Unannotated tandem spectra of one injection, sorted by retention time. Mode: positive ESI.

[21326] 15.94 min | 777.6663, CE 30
x=86.096 y=23
x=146.981 y=36
x=184.073 y=999
x=185.077 y=229
x=186.078 y=93

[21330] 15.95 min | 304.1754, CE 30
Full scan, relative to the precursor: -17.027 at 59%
x=59.751 y=923
x=78.610 y=974
x=150.283 y=968
x=214.516 y=999

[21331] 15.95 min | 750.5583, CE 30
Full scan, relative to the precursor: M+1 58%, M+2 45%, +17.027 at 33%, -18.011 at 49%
x=88.112 y=999
x=95.516 y=55
x=160.539 y=52
x=331.861 y=50
x=739.684 y=57

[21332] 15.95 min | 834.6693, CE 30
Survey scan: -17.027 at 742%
x=90.922 y=118
x=184.073 y=999
x=259.307 y=135
x=516.957 y=111
x=543.789 y=122
x=728.041 y=120

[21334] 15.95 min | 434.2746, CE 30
x=51.051 y=640
x=69.943 y=564
x=88.112 y=999
x=259.170 y=663

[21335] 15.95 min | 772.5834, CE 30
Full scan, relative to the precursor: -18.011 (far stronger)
x=86.096 y=29
x=184.073 y=999

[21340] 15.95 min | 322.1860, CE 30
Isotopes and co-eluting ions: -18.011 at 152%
x=57.661 y=933
x=61.257 y=999
x=130.995 y=909

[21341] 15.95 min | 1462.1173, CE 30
x=152.151 y=375
x=184.073 y=608
x=605.551 y=999
x=915.385 y=302

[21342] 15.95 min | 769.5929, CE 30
x=141.943 y=464
x=164.008 y=999
x=393.284 y=434
x=416.231 y=461
x=606.559 y=600
x=628.552 y=576

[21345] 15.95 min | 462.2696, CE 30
x=53.690 y=429
x=62.262 y=408
x=67.291 y=431
x=84.597 y=440
x=85.072 y=434
x=88.112 y=999
x=101.206 y=488
x=102.128 y=493
x=108.760 y=397
x=171.527 y=493
x=200.720 y=544

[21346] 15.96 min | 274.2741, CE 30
x=68.975 y=179
x=88.122 y=153
x=96.954 y=168
x=101.061 y=179
x=105.988 y=177
x=147.079 y=200
x=193.123 y=174
x=239.129 y=230
x=274.274 y=999

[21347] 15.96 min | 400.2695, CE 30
x=88.112 y=999
x=102.128 y=743
x=308.978 y=543
x=352.734 y=517

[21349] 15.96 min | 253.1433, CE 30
x=56.210 y=999
x=60.442 y=962
x=86.059 y=989
x=123.188 y=823
x=208.892 y=887
x=224.184 y=887

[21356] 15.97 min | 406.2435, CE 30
x=59.060 y=533
x=228.188 y=587
x=391.978 y=551
x=397.298 y=999

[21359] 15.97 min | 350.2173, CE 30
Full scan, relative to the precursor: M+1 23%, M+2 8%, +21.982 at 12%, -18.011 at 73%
x=86.716 y=904
x=116.844 y=764
x=134.559 y=874
x=136.526 y=826
x=167.370 y=999

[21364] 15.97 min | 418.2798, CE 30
x=80.519 y=493
x=88.112 y=999
x=109.663 y=489
x=121.836 y=492
x=163.020 y=541

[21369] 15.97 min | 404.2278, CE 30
x=88.112 y=999
x=97.064 y=481
x=194.799 y=469
x=258.256 y=433

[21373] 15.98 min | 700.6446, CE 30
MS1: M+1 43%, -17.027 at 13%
x=155.861 y=999
x=221.146 y=954
x=344.046 y=896
x=598.890 y=914

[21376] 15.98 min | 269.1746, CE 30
x=51.715 y=810
x=59.339 y=930
x=69.749 y=779
x=82.218 y=777
x=105.611 y=771
x=109.101 y=952
x=113.197 y=888
x=133.203 y=999
x=148.271 y=815

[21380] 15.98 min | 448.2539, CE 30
x=88.112 y=999
x=317.386 y=278
x=389.159 y=248
x=419.993 y=288

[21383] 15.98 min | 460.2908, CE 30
x=86.926 y=270
x=88.112 y=999
x=97.065 y=307
x=102.129 y=397
x=119.085 y=613
x=159.066 y=779
x=217.065 y=293
x=383.318 y=749

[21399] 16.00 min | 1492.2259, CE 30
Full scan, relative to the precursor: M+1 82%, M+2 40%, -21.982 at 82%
x=184.074 y=226
x=612.568 y=999
x=613.575 y=590
x=736.560 y=909
x=737.567 y=866
x=795.638 y=586
x=796.638 y=556
x=821.709 y=99
x=940.212 y=106

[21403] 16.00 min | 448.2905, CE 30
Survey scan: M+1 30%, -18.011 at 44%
x=59.060 y=256
x=88.112 y=999
x=109.967 y=204
x=161.012 y=207

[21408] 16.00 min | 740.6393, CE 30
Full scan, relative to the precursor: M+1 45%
x=90.055 y=874
x=103.134 y=998
x=213.696 y=999

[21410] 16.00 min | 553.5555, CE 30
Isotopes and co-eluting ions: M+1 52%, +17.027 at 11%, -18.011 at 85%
x=59.060 y=999
x=84.116 y=836
x=90.875 y=870
x=302.980 y=884
x=473.003 y=917

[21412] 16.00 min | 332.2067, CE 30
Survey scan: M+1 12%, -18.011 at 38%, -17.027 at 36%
x=88.112 y=999
x=159.043 y=603
x=169.087 y=644
x=209.112 y=567

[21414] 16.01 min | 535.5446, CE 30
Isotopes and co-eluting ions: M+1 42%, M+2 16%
x=57.070 y=570
x=59.060 y=999
x=71.086 y=818
x=77.974 y=441
x=85.101 y=609
x=95.086 y=497
x=111.080 y=539

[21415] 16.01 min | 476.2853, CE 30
x=59.060 y=742
x=88.112 y=999
x=102.127 y=718
x=130.042 y=646
x=145.147 y=640
x=426.689 y=734

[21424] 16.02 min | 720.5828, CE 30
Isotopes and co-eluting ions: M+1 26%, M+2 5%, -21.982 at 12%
x=80.065 y=54
x=380.204 y=19
x=660.564 y=49
x=720.583 y=999

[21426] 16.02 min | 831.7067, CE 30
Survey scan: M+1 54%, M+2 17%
x=120.118 y=112
x=184.073 y=999
x=426.459 y=113
x=487.723 y=139

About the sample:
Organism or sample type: Caenorhabditis elegans
Instrument: Thermo Orbitrap ID-X Tribrid
Study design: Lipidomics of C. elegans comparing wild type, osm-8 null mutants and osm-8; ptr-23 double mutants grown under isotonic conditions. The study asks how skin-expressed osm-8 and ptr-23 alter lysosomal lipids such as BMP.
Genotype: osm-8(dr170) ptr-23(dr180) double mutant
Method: positive mode lipidomics, C18
Medium: NGM plates with OP50, 51 mM NaCl
Time: day 1 adult
Material: whole worms (day 1 adults)
Title: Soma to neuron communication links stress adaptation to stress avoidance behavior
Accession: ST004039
